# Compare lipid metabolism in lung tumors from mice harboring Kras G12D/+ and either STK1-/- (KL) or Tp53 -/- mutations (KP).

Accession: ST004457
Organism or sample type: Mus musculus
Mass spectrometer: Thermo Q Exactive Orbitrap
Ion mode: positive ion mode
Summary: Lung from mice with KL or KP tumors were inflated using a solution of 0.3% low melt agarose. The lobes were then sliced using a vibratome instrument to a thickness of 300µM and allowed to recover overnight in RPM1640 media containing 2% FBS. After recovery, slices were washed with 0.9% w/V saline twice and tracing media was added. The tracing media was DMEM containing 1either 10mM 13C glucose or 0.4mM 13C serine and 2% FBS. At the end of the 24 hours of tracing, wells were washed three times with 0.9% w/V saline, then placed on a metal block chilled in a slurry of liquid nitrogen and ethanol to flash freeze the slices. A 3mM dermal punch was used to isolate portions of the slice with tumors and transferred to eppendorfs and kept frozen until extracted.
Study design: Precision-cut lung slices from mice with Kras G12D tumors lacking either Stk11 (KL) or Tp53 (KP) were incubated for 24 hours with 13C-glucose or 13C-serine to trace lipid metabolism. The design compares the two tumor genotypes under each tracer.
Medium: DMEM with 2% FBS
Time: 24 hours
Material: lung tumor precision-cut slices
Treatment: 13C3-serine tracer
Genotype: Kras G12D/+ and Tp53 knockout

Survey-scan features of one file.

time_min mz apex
7.82 532.337 1.0e6
7.83 510.355 4.9e6
7.83 470.251 5.8e5
7.83 553.342 5.6e5
7.84 440.373 6.8e5
7.86 554.347 1.0e6
7.86 360.352 7.4e5
7.86 556.397 7.3e5
7.86 532.365 2.2e6
7.86 514.355 1.9e6
7.86 491.343 1.8e6
7.86 530.324 1.7e6
7.86 327.232 9.0e5
7.87 589.396 1.4e6
7.87 280.263 9.9e5
7.87 396.347 8.0e5
7.89 417.332 4.9e6
7.89 584.473 7.7e5
7.89 333.300 5.7e5
7.90 548.371 2.4e6
7.90 495.321 9.8e5
7.90 476.381 5.7e5
7.91 502.389 1.2e6
7.93 468.308 1.1e6
7.93 415.316 1.7e6
7.93 355.283 1.2e6
7.93 476.253 5.9e5
7.94 462.295 1.4e6
7.94 403.284 6.3e5
7.94 263.237 6.3e5
7.95 305.247 8.3e5
7.95 377.266 7.9e5
7.95 337.274 6.1e5
7.96 466.389 1.6e6
7.96 379.284 1.4e6
7.97 369.351 6.9e5
7.97 482.261 6.6e5
7.97 401.266 6.1e5
7.99 378.334 2.3e6
7.99 356.352 1.1e6
7.99 327.227 1.1e6
7.99 540.447 7.2e5
8.00 413.385 9.7e5
8.00 390.298 6.2e5
8.00 369.319 5.9e5
8.00 506.361 1.1e6
8.01 620.410 1.1e6
8.06 508.377 1.5e6
8.08 546.353 2.1e6
8.11 1026.611 7.0e5
8.11 1016.574 6.0e5
8.12 697.361 5.7e6
8.12 1290.629 4.1e6
8.12 972.480 1.9e6
8.12 994.592 1.4e6
8.12 1295.584 1.2e6
8.12 581.242 1.1e6
8.12 686.357 9.8e5
8.12 947.553 5.9e5
8.13 675.260 1.4e6
8.13 656.808 1.1e6
8.13 669.330 1.0e6
8.13 1291.131 9.3e5
8.13 1273.603 9.3e5
8.13 974.958 7.6e5
8.14 696.353 3.2e6
8.14 684.396 1.5e6
8.14 561.499 6.1e5
8.14 705.341 5.6e5
8.17 595.504 1.2e6
8.18 575.380 7.3e5
8.19 504.306 1.1e6
8.20 622.408 8.8e5
8.21 892.562 7.4e5
8.22 597.484 6.9e5
8.22 990.636 6.1e5
8.24 690.639 7.5e5
8.29 642.515 5.5e5
8.31 562.326 1.4e6
8.31 1047.735 1.4e6
8.31 604.311 6.4e5
8.32 729.647 5.1e6
8.32 707.665 2.7e6
8.32 603.411 1.1e6
8.35 733.606 1.5e6
8.36 737.565 7.7e5
8.37 715.583 3.5e6
8.39 598.489 6.3e5
8.41 963.641 4.9e6
8.41 504.306 4.5e6
8.41 611.499 3.3e6
8.41 985.624 1.8e6
8.41 633.481 1.4e6
8.42 504.405 1.1e6
8.42 526.288 7.6e5
8.42 1007.606 5.7e5
8.42 680.450 5.5e5
8.43 523.325 1.7e6
8.44 669.332 6.5e5
8.46 683.544 7.3e5
